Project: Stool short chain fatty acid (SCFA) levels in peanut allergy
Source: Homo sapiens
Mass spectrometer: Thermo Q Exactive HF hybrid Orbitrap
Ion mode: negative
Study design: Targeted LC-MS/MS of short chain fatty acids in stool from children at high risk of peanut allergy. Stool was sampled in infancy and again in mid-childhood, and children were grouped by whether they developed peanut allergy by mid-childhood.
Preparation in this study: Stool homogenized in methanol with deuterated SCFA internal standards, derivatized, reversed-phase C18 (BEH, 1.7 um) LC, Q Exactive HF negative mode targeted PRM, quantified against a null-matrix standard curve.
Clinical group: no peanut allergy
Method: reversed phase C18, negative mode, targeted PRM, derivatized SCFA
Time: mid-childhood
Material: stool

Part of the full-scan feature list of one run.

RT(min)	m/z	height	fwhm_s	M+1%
7.92	171.831	5.3e3	2	-
7.92	295.954	4.8e3	3	-
7.93	425.126	4.9e3	1	-
7.93	242.875	7.3e3	7	-
7.93	151.039	6.7e3	8	-
7.93	390.875	6.2e3	37	-
7.93	234.934	5.2e3	3	-
7.93	196.894	4.9e3	7	-
7.93	247.084	6.2e3	3	-
7.94	293.089	6.1e3	2	-
7.94	395.115	5.9e3	6	-
7.95	341.106	8.9e3	13	-
7.95	171.831	7.3e3	4	-
7.95	168.919	5.7e3	6	-
7.96	266.948	8.1e3	4	-
7.96	344.126	5.7e3	6	-
7.96	309.153	5.0e3	8	-
7.96	358.178	4.8e3	4	-
7.96	321.066	2.1e4	3	-
7.96	174.996	1.4e4	9	-
7.97	223.091	1.0e4	3	-
7.97	201.015	7.8e3	4	-
7.97	184.024	1.6e4	3	-
7.97	332.089	1.1e4	3	-
7.98	206.007	1.3e4	4	-
7.98	175.993	1.3e4	3	-
7.98	181.015	8.2e3	5	-
7.98	349.079	6.6e3	3	-
7.98	308.890	6.3e3	3	-
7.98	295.882	5.7e3	40	-
7.98	283.101	5.6e3	13	-
7.98	350.859	5.5e3	6	-
7.98	226.900	4.7e3	4	-
7.98	193.086	4.7e3	2	-
7.98	379.156	1.1e4	28	-
7.98	325.112	1.0e4	13	-
7.98	325.166	8.5e3	6	-
7.98	221.076	7.4e3	3	-
7.98	209.919	7.1e3	16	-
7.98	179.902	6.8e3	5	-
7.98	328.948	5.0e3	2	-
7.98	160.841	4.8e3	4	-
7.99	188.887	5.4e3	18	-
8.00	271.119	4.7e3	4	-
8.01	389.892	5.5e3	14	-
8.02	316.887	6.2e3	8	-
8.02	162.838	5.6e3	4	-
8.02	261.851	1.6e4	41	-
8.02	174.915	8.2e3	2	-
8.02	371.154	6.8e3	26	-
8.02	171.831	5.7e3	1	-
8.02	253.069	4.7e3	3	-
8.03	306.938	4.7e3	3	-
8.03	163.897	2.1e4	63	-
8.03	185.081	2.0e4	4	-
8.03	299.096	1.5e4	6	-
8.03	248.068	6.4e3	1	-
8.03	339.200	6.0e3	20	-
8.04	246.886	1.9e4	62	-
8.04	329.839	9.5e3	52	-
8.04	265.148	6.4e3	10	-
8.04	398.887	6.4e3	57	-
8.04	234.934	5.7e3	2	-
8.04	430.929	5.5e3	21	-
8.04	198.040	5.2e3	1	-
8.04	229.132	2.3e4	3	-
8.04	362.876	1.1e4	6	-
8.04	185.915	9.4e3	47	-
8.04	298.887	9.4e3	66	-
8.04	390.902	5.7e3	2	-
8.04	345.902	5.4e3	7	-
8.04	202.960	5.2e3	16	-
8.04	376.152	1.3e4	2	-
8.04	180.930	9.3e3	3	-
8.04	313.165	8.1e3	7	-
8.04	297.117	6.3e3	2	-
8.04	255.070	6.3e3	2	-
8.04	201.932	6.1e3	49	-
8.04	201.076	4.8e3	4	-
8.06	317.951	1.7e4	16	-
8.06	235.990	9.7e3	7	-
8.06	207.051	8.1e3	3	-
8.06	230.766	8.1e3	2	-
8.06	442.894	1.9e4	11	-
8.06	181.016	9.0e3	2	-
8.06	326.188	1.6e4	22	-
8.07	332.922	2.2e4	1	-
8.08	370.887	2.3e4	2	-
8.08	196.946	2.1e4	4	-
8.08	361.082	2.1e4	4	-
8.08	325.032	2.0e4	4	-
8.08	305.034	1.9e4	4	-
8.08	263.156	1.7e4	2	-
8.09	301.123	2.2e4	3	-
8.09	355.065	2.1e4	3	-
8.09	341.155	1.8e4	3	-
8.09	334.025	1.5e4	5	-
8.09	263.005	1.5e4	4	-
8.09	400.014	1.5e4	4	-
8.09	394.892	1.3e4	8	-
8.09	357.186	1.2e4	3	-
8.09	182.101	2.4e4	4	-
8.09	401.028	2.1e4	4	-
8.09	228.959	1.9e4	3	-
8.09	313.123	1.4e4	4	-
8.09	436.022	1.3e4	4	-
8.10	351.969	2.3e4	5	-
8.10	174.914	2.2e4	5	-
8.10	211.128	1.8e4	4	-
8.10	319.000	1.7e4	4	-
8.10	366.035	1.3e4	4	-
8.11	223.085	1.6e4	3	-
8.11	208.072	1.7e4	5	-
8.11	296.890	1.5e4	2	-
8.12	250.145	1.6e4	4	-
8.12	308.916	2.2e4	203	-
8.12	343.867	1.6e4	3	-
8.13	339.127	1.2e4	4	-
8.13	356.924	1.0e4	3	-
8.13	180.929	8.3e3	2	-
8.13	172.097	7.4e3	4	-
8.13	197.923	1.8e4	5	-
8.13	261.851	1.7e4	4	-
8.13	433.872	1.6e4	4	-
8.13	229.108	1.3e4	4	-
8.13	202.986	1.2e4	2	-
8.13	327.974	1.1e4	5	-
8.13	322.887	1.0e4	4	-
8.13	162.019	9.2e3	3	-
8.13	323.901	8.6e3	3	-
8.13	316.888	7.4e3	3	-
8.13	463.896	6.7e3	2	-
8.13	188.933	6.4e3	3	-
8.13	165.894	5.8e3	2	-
8.14	207.836	2.3e4	3	-
8.14	364.878	9.0e3	2	-
8.14	271.101	6.0e3	2	-
8.14	241.892	2.0e4	5	-
8.14	201.906	1.4e4	4	-
8.14	308.125	1.2e4	2	-
8.14	241.882	1.2e4	3	-
8.14	182.899	1.2e4	4	-
8.14	171.102	8.4e3	3	-
8.14	341.107	8.2e3	3	-
8.14	181.937	7.9e3	3	-
8.14	166.014	7.8e3	1	-
8.14	298.887	7.7e3	3	-
8.14	167.836	7.6e3	2	-
8.14	235.863	6.9e3	2	-
8.14	464.879	6.5e3	2	-
8.14	210.040	6.0e3	1	-
8.14	257.819	6.0e3	2	-
8.15	163.896	1.9e4	4	-
8.15	209.833	8.0e3	2	-
8.15	204.956	6.8e3	3	-
8.15	286.970	6.7e3	2	-
8.15	190.888	6.5e3	3	-
8.15	325.112	5.9e3	2	-
8.15	242.874	5.4e3	2	-
8.15	217.865	1.6e4	6	-
8.15	265.911	1.5e4	4	-
8.15	420.841	1.3e4	5	-
8.15	293.885	1.3e4	4	-
8.15	261.892	6.1e3	2	-
8.15	199.899	1.4e4	5	-
8.15	187.934	1.1e4	3	-
8.15	309.880	1.0e4	2	-
8.15	230.900	1.0e4	3	-
8.15	222.886	8.1e3	3	-
8.15	305.918	6.2e3	2	-
8.16	248.909	9.8e3	2	-
8.16	235.991	9.3e3	3	-
8.16	159.981	7.8e3	3	-
8.16	337.889	7.7e3	2	-
8.16	299.149	6.9e3	2	-
8.16	171.027	6.1e3	2	-
8.16	169.050	5.4e3	2	-
8.16	265.109	1.9e4	3	-
8.16	200.933	1.7e4	4	-
8.16	174.996	1.6e4	8	-
8.16	375.878	1.5e4	4	-
8.16	265.890	1.4e4	2	-
8.16	265.851	1.3e4	3	-
8.16	232.763	1.2e4	3	-
8.16	151.039	1.1e4	3	-
8.16	274.960	9.9e3	3	-
8.16	287.906	8.4e3	2	-
8.16	221.903	7.5e3	3	-
8.16	219.950	5.9e3	2	-
8.16	170.870	5.1e3	2	-
8.17	390.874	8.5e3	2	-
8.17	391.897	5.4e3	3	-
8.18	254.917	2.3e4	15	-
8.18	246.886	2.2e4	6	-
8.18	326.188	1.6e4	6	-
8.18	370.887	1.3e4	4	-
8.18	176.951	1.3e4	5	-
8.18	365.889	1.2e4	3	-
8.18	290.037	1.0e4	2	-
8.18	182.977	2.2e4	10	-
